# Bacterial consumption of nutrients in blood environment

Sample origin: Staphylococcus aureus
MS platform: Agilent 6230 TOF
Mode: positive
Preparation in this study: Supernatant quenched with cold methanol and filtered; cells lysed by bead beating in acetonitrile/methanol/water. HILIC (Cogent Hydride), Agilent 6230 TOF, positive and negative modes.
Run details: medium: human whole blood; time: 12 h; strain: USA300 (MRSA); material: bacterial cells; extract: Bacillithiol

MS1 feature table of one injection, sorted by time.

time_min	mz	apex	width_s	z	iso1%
0.18	148.130	5.3e4	16	-	-
0.21	401.142	8.4e3	10	-	-
0.23	369.268	1.1e4	9	-	-
0.23	181.118	8.0e3	6	-	-
0.26	364.332	8.2e3	33	-	-
0.36	197.159	8.8e3	25	-	-
0.38	426.213	8.7e3	8	-	-
0.38	356.132	8.3e3	14	-	-
0.39	413.301	1.4e4	22	-	-
0.39	90.088	1.1e4	26	-	-
0.41	881.337	1.4e4	18	-	-
0.41	403.228	1.0e4	29	-	-
0.41	401.135	8.5e3	19	-	-
0.43	403.232	9.5e3	7	-	-
0.44	341.276	9.9e3	7	-	-
0.46	295.211	1.1e4	32	-	-
0.49	701.336	8.7e3	29	-	-
0.49	407.338	8.6e3	16	-	-
0.53	341.269	1.1e4	33	-	-
0.53	426.222	8.9e3	26	-	-
0.56	369.272	9.9e3	13	-	-
0.56	580.347	8.0e3	17	-	-
0.58	174.136	1.0e4	38	-	-
0.61	478.306	1.4e4	14	-	-
0.61	350.156	8.5e3	7	-	-
0.63	181.116	8.4e3	16	-	-
0.63	388.261	8.0e3	44	-	-
0.64	369.268	1.1e4	16	-	-
0.64	293.180	9.4e3	43	-	-
0.66	534.432	8.5e3	31	-	-
0.66	166.102	8.4e3	13	-	-
0.68	270.112	1.1e4	27	-	-
0.68	407.329	8.2e3	10	-	-
0.69	164.091	7.9e3	9	-	-
0.73	339.208	9.6e3	22	-	-
0.74	248.964	1.0e4	10	-	-
0.76	424.361	1.4e4	6	-	-
0.76	381.213	8.5e3	7	-	-
0.78	403.233	8.5e3	13	-	-
0.78	448.339	8.2e3	4	-	-
0.81	881.278	1.4e4	32	-	-
0.81	438.031	8.7e3	6	-	-
0.81	305.246	8.5e3	10	-	-
0.83	341.264	9.3e3	5	-	-
0.83	817.700	8.5e3	7	-	-
0.84	232.031	1.2e4	10	-	-
0.86	249.057	1.2e4	12	-	-
0.86	419.311	8.1e3	18	-	-
0.88	271.040	1.0e4	12	-	-
0.89	539.353	1.9e4	8	-	-
0.89	497.288	9.0e3	12	-	-
0.91	644.555	1.2e4	9	-	-
0.91	483.279	1.1e4	8	-	-
0.91	479.302	8.8e3	35	-	-
0.91	667.692	7.9e3	13	-	-
0.93	538.385	3.6e4	9	-	-
0.93	745.601	1.2e4	10	-	-
0.93	426.210	1.1e4	9	-	-
0.93	590.453	8.6e3	5	-	-
0.94	881.359	1.4e4	37	-	-
0.98	518.348	5.1e4	11	-	-
0.98	604.454	9.7e3	10	-	-
0.99	696.348	4.1e4	5	1	59
0.99	505.341	3.7e4	7	-	-
0.99	517.363	3.3e4	6	-	-
0.99	163.130	3.2e4	11	-	-
0.99	174.135	2.9e4	9	-	-
0.99	553.390	2.3e4	7	-	-
0.99	419.323	2.1e4	4	-	-
0.99	475.321	2.0e4	10	-	-
0.99	654.338	1.9e4	6	-	-
0.99	270.109	1.9e4	7	-	-
0.99	528.329	1.5e4	5	-	-
0.99	175.038	1.3e4	11	-	-
0.99	644.457	1.2e4	4	-	-
0.99	285.104	1.2e4	7	-	-
0.99	525.267	1.0e4	10	-	-
1.01	637.315	5.1e4	4	-	-
1.01	459.312	3.7e4	10	-	-
1.01	660.312	3.6e4	14	1	35
1.01	421.355	3.4e4	11	-	-
1.01	305.172	2.9e4	17	-	-
1.01	766.466	2.7e4	5	1	56
1.01	695.354	2.7e4	5	-	-
1.01	701.340	2.7e4	10	-	-
1.01	403.241	2.6e4	4	-	-
1.01	509.402	2.2e4	10	-	-
1.01	561.404	2.1e4	8	-	-
1.01	467.234	1.5e4	8	-	-
1.01	575.435	1.4e4	6	-	-
1.03	447.342	5.1e4	8	1	34
1.03	563.426	4.4e4	5	1	38
1.03	465.375	3.3e4	10	-	-
1.03	519.365	3.3e4	4	-	-
1.03	219.176	3.0e4	9	-	-
1.03	261.149	2.8e4	5	-	-
1.03	469.385	2.7e4	7	-	-
1.03	407.333	2.7e4	18	-	-
1.03	796.533	2.6e4	5	1	59
1.03	619.482	2.3e4	6	-	-
1.03	539.397	2.0e4	4	-	-
1.03	467.372	1.8e4	6	-	-
1.03	371.113	1.7e4	4	-	-
1.04	249.118	5.0e4	7	-	-
1.04	253.182	4.6e4	8	-	-
1.04	394.294	4.3e4	4	-	-
1.04	394.350	3.7e4	6	-	-
1.04	281.257	3.7e4	9	-	-
1.04	251.235	3.6e4	4	-	-
1.04	469.320	3.5e4	7	-	-
1.04	284.292	3.4e4	5	-	-
1.04	423.234	3.2e4	6	-	-
1.04	602.472	3.1e4	8	-	-
1.04	531.379	3.0e4	7	-	-
1.04	409.328	2.5e4	5	-	-
1.04	503.338	2.2e4	12	-	-
1.04	464.360	2.2e4	6	-	-
1.04	721.495	1.8e4	8	-	-
1.04	466.363	1.4e4	6	-	-
1.04	108.081	1.4e4	8	-	-
1.04	477.342	1.4e4	4	-	-
1.04	559.396	1.4e4	5	-	-
1.06	289.260	5.1e4	5	-	-
1.06	280.264	5.0e4	11	-	-
1.06	266.287	4.7e4	8	-	-
1.06	287.236	4.6e4	8	-	-
1.06	333.301	3.5e4	11	-	-
1.06	239.234	3.4e4	7	-	-
1.06	200.185	3.1e4	7	-	-
1.06	361.236	3.1e4	11	-	-
1.06	223.204	2.8e4	10	-	-
1.06	275.251	2.8e4	6	-	-
1.06	426.196	2.6e4	11	-	-
1.06	301.218	2.2e4	6	-	-
1.06	408.312	2.0e4	9	-	-
1.06	325.314	1.9e4	4	-	-
1.06	329.297	1.9e4	7	-	-
1.06	260.197	1.8e4	5	-	-
1.06	221.159	1.8e4	5	-	-
1.06	378.327	1.7e4	17	-	-
1.06	71.084	1.5e4	6	-	-
1.06	349.288	1.4e4	4	-	-
1.08	255.201	4.1e4	5	-	-
1.08	253.289	4.0e4	7	-	-
1.08	397.254	3.0e4	6	-	-
1.08	223.165	2.9e4	8	-	-
1.08	291.226	2.9e4	10	-	-
1.08	170.060	2.7e4	5	-	-
1.08	175.120	2.7e4	7	-	-
1.08	257.210	2.5e4	7	-	-
1.08	173.124	2.4e4	5	-	-
1.08	164.114	2.1e4	6	-	-
1.08	207.166	2.1e4	7	-	-
1.08	205.195	1.9e4	6	-	-
1.08	298.282	1.9e4	5	-	-
1.08	193.191	1.8e4	5	-	-
1.08	416.363	1.5e4	4	-	-
1.08	231.168	1.5e4	7	-	-
1.08	207.206	1.5e4	4	-	-
1.08	434.324	1.4e4	16	-	-
1.09	398.252	4.6e4	6	-	-
1.09	310.314	3.6e4	9	-	-
1.09	376.319	3.5e4	6	-	-
1.09	215.163	3.3e4	9	-	-
1.09	224.106	2.8e4	9	-	-
1.09	169.121	2.8e4	12	-	-
1.09	181.144	2.5e4	5	-	-
1.11	396.330	5.3e4	8	1	33
1.11	354.338	4.7e4	9	-	-
1.11	169.158	3.7e4	9	-	-
1.11	535.263	3.5e4	6	-	-
1.11	446.265	2.8e4	6	-	-
1.11	661.157	2.8e4	6	-	-
1.11	352.317	2.7e4	8	-	-
1.11	528.409	2.3e4	35	-	-
1.11	468.378	1.9e4	6	-	-
1.11	356.287	1.7e4	6	-	-
1.11	489.316	1.7e4	8	-	-
1.13	348.280	4.5e4	6	-	-
1.13	169.087	2.6e4	15	-	-
1.13	599.259	1.7e4	7	-	-
1.14	378.205	5.1e4	11	-	-
1.14	331.128	4.8e4	5	-	-
1.14	269.130	4.2e4	5	-	-
1.14	479.214	4.0e4	8	-	-
1.14	125.097	3.8e4	8	-	-
1.14	351.219	3.8e4	9	-	-
1.14	349.176	3.7e4	6	-	-
1.14	372.348	2.9e4	5	-	-
1.14	335.226	2.8e4	10	-	-
1.14	322.296	2.5e4	6	-	-
1.14	501.351	1.6e4	7	-	-
1.16	110.097	5.2e4	9	-	-
1.16	469.121	4.2e4	6	-	-
1.16	167.143	4.0e4	9	-	-
1.16	294.221	4.0e4	8	-	-
1.16	202.148	3.7e4	6	-	-
1.16	141.127	3.2e4	9	-	-
1.16	98.095	2.9e4	23	-	-
1.16	155.140	2.7e4	5	-	-
1.16	230.187	2.6e4	8	-	-
1.16	141.092	2.5e4	9	-	-
1.16	447.144	2.3e4	6	-	-
1.16	881.322	1.4e4	4	-	-
1.16	136.075	1.4e4	5	-	-
1.16	629.288	1.4e4	12	-	-
1.18	538.351	4.6e4	5	-	-
1.18	529.120	4.5e4	5	-	-
1.18	347.166	3.7e4	6	-	-
1.18	680.480	3.4e4	20	-	-
1.18	481.230	3.4e4	6	-	-
1.18	429.315	3.3e4	6	-	-
1.18	174.025	2.4e4	10	-	-
1.18	380.340	2.4e4	9	-	-
1.18	395.243	2.4e4	6	-	-
1.18	444.335	2.3e4	10	-	-
1.18	539.344	2.2e4	4	-	-
1.18	408.303	2.2e4	6	-	-
1.18	430.233	2.1e4	13	-	-
1.18	232.157	1.9e4	5	-	-
1.18	381.210	1.7e4	10	-	-
1.18	520.342	1.4e4	15	-	-
1.18	541.242	1.4e4	23	-	-
1.18	206.142	1.4e4	5	-	-
1.18	826.221	1.4e4	15	-	-
1.19	360.038	5.3e4	8	-	-
1.19	285.145	4.1e4	5	-	-
1.19	299.175	3.5e4	6	-	-
1.19	229.199	3.4e4	5	-	-
1.19	482.404	3.0e4	16	-	-
1.19	226.186	2.7e4	17	-	-
1.19	526.434	2.7e4	9	-	-
1.19	217.115	2.2e4	7	-	-
1.19	531.390	2.1e4	11	-	-
1.19	468.391	2.0e4	6	-	-
1.19	346.229	1.9e4	4	-	-
1.19	512.420	1.5e4	6	-	-
1.19	110.060	1.4e4	7	-	-
1.21	234.086	4.6e4	9	-	-
1.21	206.056	4.5e4	5	-	-
1.21	687.318	4.4e4	6	-	-
1.21	472.309	3.3e4	7	-	-
1.21	633.260	3.1e4	8	-	-
1.21	575.159	3.0e4	5	-	-
1.21	253.173	2.9e4	5	-	-
1.21	488.283	2.5e4	5	-	-
1.21	99.003	2.5e4	19	-	-
1.21	473.338	2.4e4	9	-	-
1.21	293.181	2.3e4	7	-	-
1.21	266.230	2.1e4	4	-	-
1.21	319.140	2.1e4	6	-	-
1.21	488.361	2.1e4	4	-	-
1.21	517.361	1.7e4	5	-	-
1.21	540.215	1.6e4	22	-	-
1.21	624.342	1.5e4	31	-	-
1.21	540.337	1.4e4	10	-	-
1.21	434.326	1.4e4	7	-	-
1.21	668.373	1.3e4	23	-	-
1.21	768.162	1.3e4	13	-	-
1.21	596.377	1.2e4	26	-	-
1.23	179.095	4.1e4	5	-	-
1.23	482.279	3.8e4	26	-	-
1.23	179.135	3.2e4	5	-	-
1.23	571.485	2.7e4	10	-	-
1.23	359.211	2.6e4	11	-	-
1.23	596.276	2.4e4	17	-	-
1.23	614.485	2.2e4	13	-	-
1.23	459.329	2.2e4	5	-	-
1.23	585.504	2.0e4	7	-	-
1.23	503.347	1.8e4	5	-	-
1.23	519.325	1.7e4	6	-	-
1.23	598.277	1.6e4	19	-	-
1.23	547.362	1.4e4	7	-	-
1.23	557.466	1.4e4	5	-	-
1.24	496.307	4.7e4	48	-	-
1.24	440.213	3.8e4	10	-	-
1.24	403.236	3.5e4	8	-	-
1.24	144.125	2.6e4	6	-	-
1.24	340.233	1.8e4	8	-	-
1.24	658.509	1.6e4	7	-	-
1.24	542.202	1.5e4	5	-	-
1.26	210.117	5.0e4	8	-	-
1.26	193.101	3.5e4	6	-	-
1.26	410.195	2.5e4	9	-	-
1.26	259.101	1.9e4	7	-	-
1.26	726.464	1.7e4	19	1	67
1.28	456.108	4.9e4	8	-	-
1.28	199.135	4.8e4	7	-	-
1.28	224.188	4.7e4	8	-	-
1.28	175.113	4.7e4	8	-	-
1.28	155.051	4.1e4	20	-	-
1.28	250.059	3.6e4	6	-	-
1.28	197.116	2.8e4	10	-	-
1.28	815.698	2.7e4	12	-	-
1.28	181.116	2.7e4	9	-	-
1.28	305.169	2.1e4	9	-	-
1.28	168.122	2.0e4	11	-	-
1.28	322.185	1.9e4	9	-	-
1.28	399.249	1.6e4	16	-	-
1.28	104.103	1.5e4	11	-	-
1.28	389.140	1.4e4	6	-	-
1.28	201.047	1.4e4	4	-	-
1.28	126.102	1.4e4	5	-	-
1.28	274.161	1.2e4	4	-	-
1.28	231.143	1.2e4	4	-	-
1.29	551.217	4.2e4	5	-	-
1.29	310.187	4.0e4	6	-	-
1.29	157.127	3.7e4	17	-	-
1.29	200.100	3.6e4	7	-	-
1.29	329.196	2.9e4	9	-	-
1.29	336.320	2.0e4	16	-	-
1.29	239.226	1.7e4	16	-	-
1.29	485.265	1.6e4	24	-	-
1.29	256.289	1.2e4	10	-	-
1.31	55.029	5.0e4	53	-	-
1.31	177.149	4.1e4	52	-	-
1.31	221.129	3.6e4	11	-	-
1.31	70.066	3.3e4	55	-	-
1.31	161.133	3.1e4	55	-	-
1.31	150.127	2.9e4	41	-	-
1.31	99.082	2.8e4	13	-	-
1.31	267.259	2.5e4	8	-	-
1.31	289.226	2.2e4	9	-	-
1.31	186.144	1.6e4	8	-	-
1.31	87.046	1.6e4	6	-	-
1.31	157.164	1.4e4	7	-	-
1.31	155.110	1.3e4	10	-	-
1.31	527.855	1.1e4	8	-	-
1.33	207.163	5.1e4	9	-	-
1.33	401.200	4.6e4	7	-	-
1.33	152.144	3.8e4	12	-	-
1.33	306.100	3.5e4	12	-	-
1.33	144.119	2.9e4	15	-	-
1.33	87.089	2.7e4	20	-	-
1.33	71.050	2.4e4	55	-	-
1.33	483.158	2.2e4	7	-	-
1.33	175.168	2.0e4	10	-	-
1.33	177.053	1.9e4	12	-	-
1.33	660.313	1.7e4	6	-	-
1.33	599.443	1.5e4	4	-	-
1.34	541.397	4.2e4	7	1	38
1.34	558.427	2.4e4	9	-	-
1.34	621.421	1.8e4	13	-	-
1.34	156.137	1.7e4	4	-	-
1.34	565.372	1.2e4	5	-	-
1.36	500.383	5.1e4	15	-	-
1.36	406.333	3.8e4	20	1	34
1.36	90.059	3.5e4	18	-	-
1.36	422.305	2.0e4	15	-	-
1.36	564.377	1.9e4	14	-	-
1.36	579.360	1.6e4	6	-	-
1.36	522.317	1.5e4	13	-	-
1.36	679.456	1.2e4	5	-	-
1.36	587.277	1.2e4	43	-	-
1.36	284.315	1.1e4	6	-	-
1.38	191.118	1.8e4	10	-	-
1.38	142.120	1.2e4	13	-	-
1.38	406.226	1.2e4	5	-	-
1.39	783.180	4.6e4	3	-	-
1.39	310.229	2.7e4	7	-	-
1.39	880.289	2.7e4	11	-	-
1.39	289.144	1.5e4	6	-	-
1.41	688.117	3.7e4	6	1	44
1.41	835.287	3.2e4	10	1	51
1.41	879.643	3.0e4	8	1	58
1.41	783.296	2.1e4	8	-	-
1.41	712.096	1.4e4	4	-	-
1.43	181.142	2.5e4	15	-	-
1.43	165.143	2.0e4	8	-	-
1.43	1024.351	1.9e4	10	-	-
1.43	174.138	1.9e4	5	-	-
1.43	968.289	1.7e4	6	-	-
1.43	243.151	1.6e4	4	-	-
1.44	538.360	4.9e4	6	1	39
1.44	666.688	3.3e4	10	2	40
1.44	399.305	2.9e4	21	-	-
1.44	287.229	2.4e4	9	-	-
1.44	513.501	1.9e4	16	-	-
1.44	540.337	1.4e4	5	-	-
1.44	377.330	1.4e4	12	-	-
1.44	280.155	1.3e4	6	-	-
1.44	884.269	1.3e4	5	-	-
1.44	660.301	1.3e4	8	-	-
1.44	226.175	1.3e4	7	-	-
1.44	713.095	1.2e4	9	-	-
1.44	151.113	1.2e4	5	-	-
1.44	749.288	1.0e4	6	-	-
1.46	134.080	4.0e4	5	-	-
1.46	575.491	2.3e4	12	-	-
1.46	76.045	1.8e4	25	-	-
1.46	506.480	1.8e4	23	-	-
1.46	531.391	1.7e4	23	-	-
1.46	429.321	1.7e4	9	-	-
1.46	473.347	1.3e4	24	-	-
1.46	881.358	1.2e4	4	-	-
1.46	532.409	1.1e4	10	-	-
1.48	139.117	4.0e4	7	-	-
1.48	115.114	3.0e4	12	-	-
1.48	640.584	1.5e4	9	-	-
1.48	526.434	1.5e4	12	-	-
